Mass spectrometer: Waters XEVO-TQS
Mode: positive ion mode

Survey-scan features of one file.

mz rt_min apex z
833.010 8.13 2.7e7 -
832.306 8.17 2.8e7 -
832.626 8.19 2.7e7 -
694.756 8.21 2.6e7 -
408.693 8.24 3.0e7 -
832.498 8.26 2.8e7 -
832.562 8.26 2.8e7 -
125.988 8.32 4.7e7 -
125.924 8.32 4.4e7 -
126.052 8.32 4.3e7 -
126.180 8.32 4.2e7 -
126.116 8.32 4.2e7 -
125.668 8.32 4.1e7 -
126.244 8.32 3.6e7 -
832.754 8.32 3.0e7 -
125.796 8.34 4.8e7 -
125.604 8.34 3.8e7 -
125.860 8.38 4.4e7 -
125.732 8.38 4.0e7 -
125.540 8.38 3.4e7 -
240.266 8.38 2.9e7 -
240.010 8.38 2.8e7 -
535.885 8.40 2.9e7 -
240.330 8.40 2.8e7 -
536.013 8.45 3.1e7 -
714.406 8.47 2.7e7 -
694.692 8.49 2.8e7 -
686.435 8.51 3.0e7 -
609.433 8.57 3.2e7 -
408.693 8.57 3.0e7 -
832.306 8.62 2.8e7 -
832.498 8.64 2.7e7 -
833.074 8.66 2.8e7 -
832.434 8.66 2.8e7 -
737.193 8.68 2.7e7 -
694.628 8.70 2.7e7 -
459.775 8.72 2.7e7 -
535.757 8.72 2.6e7 -
694.756 8.80 2.9e7 -
694.820 8.80 2.6e7 -
832.626 8.85 2.8e7 -
832.754 8.89 3.0e7 -
240.074 8.91 2.7e7 -
408.693 8.93 2.9e7 -
737.129 8.95 3.0e7 -
832.306 9.01 2.6e7 -
240.330 9.02 2.7e7 -
694.628 9.04 2.8e7 -
303.644 9.14 5.2e7 -
715.686 9.14 2.9e7 -
535.757 9.14 2.7e7 -
535.885 9.16 2.7e7 -
715.750 9.21 2.9e7 -
536.205 9.23 2.9e7 -
832.498 9.23 2.9e7 -
692.323 9.25 3.0e7 -
240.394 9.25 2.7e7 -
833.010 9.27 3.1e7 -
240.202 9.27 3.0e7 -
832.690 9.27 2.9e7 -
737.193 9.29 2.9e7 -
694.628 9.31 2.7e7 -
240.266 9.35 3.1e7 -
303.644 9.37 4.9e7 -
609.433 9.40 3.0e7 -
692.323 9.42 2.9e7 -
240.394 9.42 2.7e7 -
408.693 9.44 3.1e7 -
686.435 9.44 2.7e7 -
715.942 9.44 2.6e7 -
715.622 9.52 3.0e7 -
831.602 9.54 2.7e7 -
832.434 9.56 2.7e7 -
715.878 9.56 2.7e7 -
303.644 9.58 4.0e7 -
535.821 9.58 2.8e7 -
515.850 9.58 2.6e7 -
737.193 9.61 2.9e7 -
535.885 9.61 2.9e7 -
736.617 9.67 2.7e7 -
832.690 9.69 3.0e7 -
459.775 9.69 2.8e7 -
760.299 9.73 2.9e7 -
536.141 9.73 2.8e7 -
240.394 9.73 2.7e7 -
715.942 9.82 2.7e7 -
716.006 9.82 2.6e7 -
734.376 9.82 2.6e7 -
832.754 9.84 2.8e7 -
